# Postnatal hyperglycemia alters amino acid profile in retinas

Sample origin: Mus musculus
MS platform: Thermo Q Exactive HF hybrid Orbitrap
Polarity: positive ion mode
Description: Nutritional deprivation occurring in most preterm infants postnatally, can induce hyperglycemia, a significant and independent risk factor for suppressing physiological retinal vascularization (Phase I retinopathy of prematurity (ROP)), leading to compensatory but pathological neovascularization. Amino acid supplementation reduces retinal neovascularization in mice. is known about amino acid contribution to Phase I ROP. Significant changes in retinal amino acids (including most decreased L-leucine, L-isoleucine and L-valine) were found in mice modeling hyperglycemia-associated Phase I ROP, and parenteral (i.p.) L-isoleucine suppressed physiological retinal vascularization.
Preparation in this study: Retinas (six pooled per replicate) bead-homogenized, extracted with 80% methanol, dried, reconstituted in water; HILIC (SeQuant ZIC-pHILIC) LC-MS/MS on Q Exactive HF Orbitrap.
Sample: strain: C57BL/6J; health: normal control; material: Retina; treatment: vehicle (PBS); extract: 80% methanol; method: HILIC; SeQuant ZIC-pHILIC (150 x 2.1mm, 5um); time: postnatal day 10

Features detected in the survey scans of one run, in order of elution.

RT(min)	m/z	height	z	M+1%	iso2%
0.17	84.0643	2.7e5	-	-	-
0.17	123.0554	1.5e5	-	-	-
0.17	151.0962	1.1e5	-	-	-
0.17	218.1535	7.6e4	1	12	-
0.17	168.1227	5.0e4	-	-	-
0.17	74.1087	4.9e4	-	-	-
0.17	97.0402	4.3e4	-	-	-
0.17	356.2902	3.6e4	-	-	-
0.17	216.1590	3.5e4	-	-	-
0.17	193.1431	3.5e4	-	-	-
0.17	127.0865	3.4e4	-	-	-
0.17	129.0659	3.0e4	-	-	-
0.19	83.0748	5.8e4	-	-	-
0.22	233.9144	8.7e4	-	-	-
0.22	167.1064	5.9e4	-	-	-
0.22	185.1170	4.1e4	-	-	-
0.22	238.1644	3.7e4	-	-	-
0.25	202.1433	9.4e4	1	10	-
0.25	111.0557	8.1e4	-	-	-
0.25	235.9126	7.6e4	-	-	-
0.25	228.2320	6.5e4	1	15	-
0.27	102.0918	8.7e4	-	-	-
0.27	536.1654	7.1e4	1	34	22
0.29	320.2428	6.6e4	-	-	-
0.29	83.0744	4.0e4	-	-	-
0.29	170.0962	3.3e4	-	-	-
0.32	303.2162	4.8e4	-	-	-
0.32	84.0450	3.1e4	-	-	-
0.39	144.9274	8.9e4	-	-	-
0.73	140.0818	5.9e4	-	-	-
0.73	137.0821	3.0e4	-	-	-
1.22	261.1206	5.4e4	-	-	-
1.22	296.9178	3.5e4	-	-	-
1.61	296.0512	4.0e4	-	-	-
1.66	147.9836	3.0e4	-	-	-
1.72	104.1074	5.8e4	-	-	-
1.75	400.8871	3.5e4	-	-	-
1.90	168.9459	1.7e5	-	-	-
1.90	212.0326	3.5e4	-	-	-
1.97	234.9175	9.9e4	-	-	-
1.97	256.0586	7.2e4	-	-	-
2.06	274.9098	3.1e4	-	-	-
2.11	106.9720	5.0e4	-	-	-
2.15	140.0819	1.4e5	-	-	-
2.15	137.0822	1.3e5	-	-	-
2.15	122.0715	1.3e5	-	-	-
2.15	125.0823	9.5e4	-	-	-
2.15	136.0870	7.1e4	-	-	-
2.15	139.0179	6.4e4	-	-	-
2.15	168.0688	5.8e4	-	-	-
2.15	163.0977	4.7e4	-	-	-
2.15	154.0974	4.4e4	-	-	-
2.15	149.0822	4.3e4	-	-	-
2.15	167.0928	4.0e4	-	-	-
2.26	112.0873	2.3e5	-	-	-
2.26	101.0714	1.8e5	-	-	-
2.26	140.0819	1.8e5	-	-	-
2.26	110.0717	1.7e5	-	-	-
2.26	73.0767	1.4e5	-	-	-
2.26	193.0946	1.2e5	1	8	-
2.26	137.0822	1.1e5	-	-	-
2.26	84.0563	1.0e5	-	-	-
2.26	122.0715	9.6e4	-	-	-
2.26	128.0820	7.2e4	-	-	-
2.26	87.0560	6.3e4	-	-	-
2.26	113.0713	6.1e4	-	-	-
2.26	154.0974	5.1e4	-	-	-
2.26	152.0818	4.6e4	-	-	-
2.26	85.0767	4.5e4	-	-	-
2.26	156.0767	4.4e4	-	-	-
2.26	103.0871	4.0e4	-	-	-
2.26	167.0926	4.0e4	-	-	-
2.26	138.0662	3.8e4	-	-	-
2.26	117.0662	3.5e4	-	-	-
2.26	115.0870	3.0e4	-	-	-
2.29	250.0508	1.2e5	-	-	-
2.29	209.0686	3.8e4	-	-	-
2.31	212.1522	3.0e4	-	-	-
2.33	214.0908	1.9e5	-	-	-
2.33	212.0389	4.3e4	-	-	-
2.33	858.5264	3.8e4	1	67	-
2.33	814.5360	3.8e4	-	-	-
2.35	909.5479	5.5e4	-	-	-
2.35	766.5602	3.0e4	-	-	-
2.37	400.2440	6.2e4	-	-	-
2.39	908.5445	5.5e4	-	-	-
2.39	887.5648	5.5e4	1	66	-
2.39	212.1506	4.4e4	-	-	-
2.39	577.5194	3.8e4	-	-	-
2.39	83.0747	3.7e4	-	-	-
2.39	840.5535	3.2e4	-	-	-
2.42	662.5722	3.7e5	1	41	12
2.42	566.5509	3.3e5	1	37	8
2.42	776.5599	2.9e5	1	57	20
2.42	627.5350	2.4e5	1	42	9
2.42	658.5407	1.7e5	1	47	-
2.42	880.5128	1.7e5	1	50	27
2.42	812.5441	1.6e5	1	45	13
2.42	680.4806	1.2e5	1	40	-
2.42	424.7502	1.1e5	2	61	-
